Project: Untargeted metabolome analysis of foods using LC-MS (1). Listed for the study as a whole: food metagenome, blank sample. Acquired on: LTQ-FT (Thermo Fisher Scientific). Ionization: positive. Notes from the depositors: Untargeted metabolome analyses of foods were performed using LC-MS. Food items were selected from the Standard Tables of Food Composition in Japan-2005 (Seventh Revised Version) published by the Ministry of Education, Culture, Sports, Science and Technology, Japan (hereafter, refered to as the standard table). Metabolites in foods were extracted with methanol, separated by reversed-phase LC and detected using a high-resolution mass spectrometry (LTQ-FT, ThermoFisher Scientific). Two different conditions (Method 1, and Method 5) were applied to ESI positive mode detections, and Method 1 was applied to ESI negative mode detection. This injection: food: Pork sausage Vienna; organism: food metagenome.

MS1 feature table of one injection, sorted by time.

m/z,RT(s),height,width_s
959.665,14,1.5e3,15
563.836,16,1.1e3,35
846.072,16,9.0e2,27
1127.618,25,1.1e3,17
967.434,40,1.4e3,13
750.205,41,1.9e3,24
613.800,45,7.1e2,20
1120.597,49,1.3e3,26
847.085,51,9.7e2,28
1120.608,56,1.2e3,27
1124.117,58,1.5e3,43
748.642,58,1.3e3,41
839.155,71,1.1e3,20
846.080,71,8.9e2,26
673.218,73,1.2e3,44
612.645,73,1.2e3,18
964.832,75,2.1e3,84
748.647,75,1.2e3,17
677.027,76,1.2e3,23
962.245,80,1.8e3,92
560.319,84,1.2e3,67
1122.368,84,1.1e3,16
675.753,86,1.1e3,9
518.838,96,1.1e3,35
1127.662,96,9.1e2,19
1120.613,100,1.0e3,12
518.833,108,7.1e2,14
846.085,116,9.5e2,21
748.640,117,1.3e3,27
612.646,119,1.0e3,22
516.971,122,1.4e3,90
675.761,124,1.2e3,20
1124.118,127,1.5e3,20
747.091,127,1.4e3,20
675.753,129,1.4e3,13
518.463,132,1.1e3,92
1120.596,136,1.6e3,30
560.321,136,1.2e3,14
613.693,143,1.0e3,51
959.670,145,1.6e3,37
563.835,147,1.0e3,39
1125.878,147,9.8e2,38
518.092,147,7.5e2,22
519.213,156,1.7e3,36
614.743,156,1.7e3,83
677.027,158,1.5e3,21
560.316,160,1.2e3,23
675.754,164,1.3e3,32
610.565,168,9.2e2,55
518.087,174,8.0e2,18
562.074,176,1.7e3,142
847.067,176,8.1e2,24
839.161,181,7.7e2,14
750.206,186,1.6e3,24
959.673,186,1.4e3,34
964.830,188,2.0e3,102
518.462,188,8.8e2,21
563.833,190,1.1e3,15
519.212,192,1.7e3,102
747.084,192,1.5e3,78
748.646,192,9.4e2,23
673.220,196,1.5e3,90
1120.620,196,1.4e3,41
962.244,198,1.7e3,14
1124.119,199,1.4e3,31
843.096,205,2.0e3,24
561.196,205,1.3e3,21
518.836,205,7.7e2,17
747.090,208,1.3e3,30
967.426,210,1.6e3,23
518.464,210,1.0e3,11
959.682,215,1.2e3,21
677.024,219,1.4e3,38
1122.354,221,1.0e3,25
612.647,232,1.2e3,105
675.749,235,1.3e3,17
845.078,242,8.3e2,16
843.098,244,1.5e3,23
516.973,244,1.3e3,57
610.568,253,9.5e2,32
560.322,255,1.2e3,129
561.197,260,1.4e3,42
1122.368,260,1.1e3,17
1120.620,265,1.4e3,45
847.072,266,1.1e3,11
846.060,266,1.0e3,21
967.426,275,1.4e3,17
518.838,275,7.9e2,19
1124.115,281,1.2e3,23
614.739,284,1.5e3,44
748.649,292,1.3e3,15
612.644,309,4.5e3,68
562.950,313,6.1e3,186
675.748,313,4.4e3,87
154.159,313,3.3e3,26
172.169,317,2.0e4,37
964.821,317,7.4e3,45
959.676,317,5.7e3,40
747.089,317,5.3e3,70
1127.614,317,4.4e3,22
227.982,320,1.1e4,170
843.095,320,7.4e3,55
182.985,322,5.6e3,294
518.460,322,3.7e3,90
748.643,328,3.7e3,34
677.018,330,4.8e3,99
613.690,330,3.9e3,82
563.829,330,3.1e3,60
839.163,332,3.6e3,77
436.341,339,6.9e3,257
250.209,343,1.8e3,54
562.070,346,5.7e3,197
419.315,346,3.3e3,115
224.011,349,6.5e3,272
1124.100,354,3.8e3,26
520.711,356,2.0e3,22
287.221,358,7.1e3,285
422.327,361,1.7e3,64
199.029,380,5.8e3,220
959.680,380,4.6e3,76
393.291,380,2.2e3,25
519.209,383,5.1e3,21
481.131,385,2.8e3,13
610.560,388,3.1e3,52
967.421,391,4.5e3,10
274.006,400,2.2e3,31
1120.601,403,5.2e3,84
249.206,407,1.1e4,294
242.035,407,1.2e3,32
561.194,409,3.9e3,130
518.461,414,3.2e3,58
518.834,414,2.6e3,25
224.185,414,2.3e3,92
964.825,416,6.0e3,25
675.749,416,4.0e3,46
846.064,416,3.1e3,23
392.287,421,7.9e3,284
673.213,421,3.8e3,55
437.343,428,1.9e3,50
959.661,432,4.6e3,19
847.071,432,3.2e3,89
563.832,435,3.7e3,63
612.645,435,3.4e3,67
613.693,438,2.9e3,62
966.120,440,2.6e3,20
516.971,443,4.6e3,161
437.345,445,2.6e3,44
964.832,450,4.8e3,26
250.209,450,1.9e3,72
224.185,452,1.8e3,30
422.326,465,1.9e3,21
563.833,467,2.6e3,26
748.635,470,3.3e3,17
517.715,487,5.9e3,44
294.263,493,2.9e3,168
393.287,493,1.5e3,22
518.460,496,3.2e3,28
677.017,500,5.6e3,53
176.013,506,3.2e3,187
228.830,509,6.7e3,58
353.963,512,2.4e3,24
614.738,515,5.5e3,172
613.691,515,3.3e3,32
279.158,517,3.6e3,256
294.264,517,1.9e3,22
959.675,520,4.4e3,50
255.231,520,2.3e3,19
235.169,526,2.5e3,81
391.283,528,2.4e4,310
563.829,533,3.8e3,43
517.715,536,6.2e3,21
847.057,539,4.1e3,43
224.185,541,2.6e3,67
846.065,546,3.8e3,31
964.820,550,1.0e4,86
839.165,553,4.8e3,50
518.460,553,4.4e3,28
235.168,553,2.8e3,39
675.745,559,5.4e3,32
304.247,562,4.0e3,38
613.822,567,4.1e3,34
615.788,567,3.8e3,19
225.117,567,2.6e3,21
283.262,572,4.6e3,250
218.610,572,3.6e3,25
324.206,575,2.9e4,311
1005.349,580,1.9e4,25
924.322,584,3.8e4,19
325.210,584,7.7e3,289
673.219,584,5.8e3,135
847.056,584,4.9e3,43
843.294,589,7.1e4,28
218.108,594,2.6e4,80
369.222,604,2.6e4,28
1037.373,608,8.6e4,28
486.346,608,6.7e4,49
156.076,608,5.3e4,36
1101.427,612,8.0e4,27
962.237,612,6.9e4,21
195.087,612,6.5e4,44
435.209,612,6.4e4,32
733.243,616,7.7e4,27
959.670,619,7.9e4,24
792.374,619,7.5e4,14
147.112,619,6.8e4,18
180.076,619,6.2e4,27
519.583,619,5.6e4,53
1124.105,623,7.1e4,32
373.218,623,7.1e4,23
846.076,623,5.4e4,36
967.414,626,8.8e4,35
613.689,643,8.0e4,31
656.939,651,8.2e4,20
509.033,651,7.8e4,15
378.899,659,6.5e4,20
1176.375,662,7.9e4,36
287.052,666,8.1e4,21
518.459,691,8.7e4,48
811.267,710,8.4e4,13
618.233,717,8.9e4,9
652.230,740,6.4e4,26
470.161,745,5.6e4,19
454.155,745,5.1e4,12
423.065,745,3.9e4,19
847.292,745,2.8e4,23
615.173,749,4.2e4,11
725.171,752,7.5e4,15
719.164,752,6.2e4,15
1031.335,752,5.2e4,26
741.145,752,4.3e4,15
441.101,752,3.6e4,26
701.161,752,2.7e4,23
492.145,752,2.1e4,19
399.124,756,7.5e4,14
715.131,756,6.3e4,22
543.132,756,6.1e4,57
565.208,756,5.7e4,14
383.056,756,5.6e4,14
403.155,756,4.8e4,14
706.182,759,7.8e4,14
269.124,763,5.1e4,14
277.103,767,7.0e4,23
696.119,767,6.1e4,11
603.151,767,5.6e4,50
575.161,770,7.2e4,23
595.090,770,5.3e4,16
675.758,770,3.6e4,37
258.109,770,3.2e4,12
696.866,770,2.3e4,16
292.102,774,6.3e4,16
263.016,774,6.0e4,31
1120.593,774,4.5e4,30
288.068,774,4.2e4,31
471.095,774,4.2e4,16
314.084,778,7.7e4,20
662.130,778,6.1e4,16
745.087,778,5.2e4,31
1037.263,778,4.5e4,28
227.114,778,2.9e4,28
765.204,782,3.1e4,31
522.204,782,2.9e4,19
324.207,782,2.1e4,42
487.170,782,2.0e4,16
528.161,786,5.5e4,53
690.213,786,5.4e4,24
649.218,786,4.7e4,42
246.108,786,3.2e4,31
705.181,790,3.9e4,19
561.193,805,8.0e4,36
337.079,808,8.7e4,13
589.161,812,6.1e4,28
633.185,815,8.2e4,15
307.043,815,4.3e4,19
294.154,815,2.9e4,15
501.144,819,2.1e4,27
407.228,823,5.8e4,51
171.076,823,4.7e4,19
472.165,827,7.5e4,19
796.268,827,5.1e4,23
516.128,827,2.9e4,15
227.114,827,2.8e4,105
349.054,827,2.5e4,44
212.053,831,2.9e4,17
678.182,831,2.3e4,15
748.635,835,2.3e4,20
799.326,838,5.9e4,13
321.165,838,5.4e4,13
543.131,842,5.5e4,109
190.071,842,2.4e4,16
518.836,844,1.2e4,55
522.202,848,7.5e4,90
652.227,848,4.9e4,135
441.100,848,3.2e4,26
831.292,848,1.2e4,17
360.149,851,8.6e4,96
765.204,851,8.4e4,55
381.078,851,5.3e4,146
603.152,851,5.2e4,30
220.081,851,3.7e4,26
276.180,851,3.6e4,19
847.301,851,2.3e4,80
505.174,851,1.7e4,21
297.107,851,1.7e4,20
691.221,855,2.3e4,36
766.204,855,2.0e4,62
673.218,855,1.8e4,62
258.037,855,8.4e3,26
490.175,859,2.9e4,175
242.063,859,2.8e4,36
959.677,859,2.2e4,80
653.229,859,1.9e4,33
1127.638,859,1.8e4,17
893.332,859,1.5e4,50
351.175,861,5.8e4,16
132.102,861,4.4e4,23
967.424,861,2.5e4,27
584.179,861,2.4e4,29
560.319,861,2.2e4,67
675.745,861,2.1e4,31
1124.112,861,2.0e4,49
814.284,864,5.0e4,61
869.272,864,4.7e4,130
173.128,864,3.7e4,23
562.071,864,2.8e4,34
846.071,864,1.8e4,33
268.115,864,1.5e4,40
413.265,864,1.4e4,140
481.131,864,1.4e4,26
263.146,868,6.5e3,76
705.183,871,9.0e4,68
544.136,871,1.8e4,28
928.261,871,1.7e4,60
563.839,871,1.3e4,26
787.175,871,1.0e4,34
809.168,874,2.8e4,46
870.275,874,1.5e4,113
561.194,874,1.4e4,22
245.135,874,1.3e4,232
1031.326,876,6.4e4,66
1193.382,876,2.7e4,56
708.225,876,1.2e4,85
649.217,880,6.0e4,297
846.306,880,5.6e4,71
867.235,880,5.1e4,57
976.336,880,2.9e4,57
787.193,880,1.2e4,24
447.172,880,7.2e3,43
556.184,880,6.9e3,43
528.161,885,4.7e4,205
927.260,885,4.6e4,74
747.175,885,3.2e4,41
971.218,885,1.8e4,49
485.064,885,1.8e4,37
749.167,885,1.6e4,30
848.315,885,5.8e3,39
909.219,889,2.5e4,30
812.270,889,1.3e4,107
757.118,889,7.5e3,22
361.074,889,6.9e3,57
148.060,893,8.6e3,57
227.125,893,5.3e3,26
585.115,898,1.6e4,70
977.343,898,1.2e4,17
501.139,898,5.9e3,54
707.223,901,4.0e4,196
529.163,901,1.2e4,79
604.148,901,7.7e3,15
382.080,901,6.2e3,40
811.269,904,4.1e4,148
456.262,904,7.2e3,29
625.130,904,6.6e3,17
439.035,907,5.9e3,31
675.744,911,1.1e4,53
601.101,911,7.4e3,31
591.210,911,6.2e3,21
323.013,911,5.9e3,26
1071.271,916,8.8e3,39
491.184,916,5.3e3,43
271.188,920,9.5e3,214
1032.311,924,9.2e3,25
625.141,924,5.9e3,27
460.202,928,4.5e3,30
519.585,931,5.5e3,26
523.206,933,9.4e3,216
391.283,937,1.7e4,297
976.333,937,1.5e4,38
1138.375,937,1.2e4,38
563.832,937,8.8e3,154
595.069,937,5.3e3,32
1008.359,941,2.9e4,70
1089.309,941,2.8e4,67
1009.353,941,1.6e4,107
1029.291,941,1.6e4,75
263.069,941,1.1e4,63
651.228,941,4.6e3,33
382.081,941,4.3e3,29
490.120,941,4.2e3,73
609.219,945,1.1e4,49
973.321,950,3.6e4,107
975.342,950,5.7e3,20
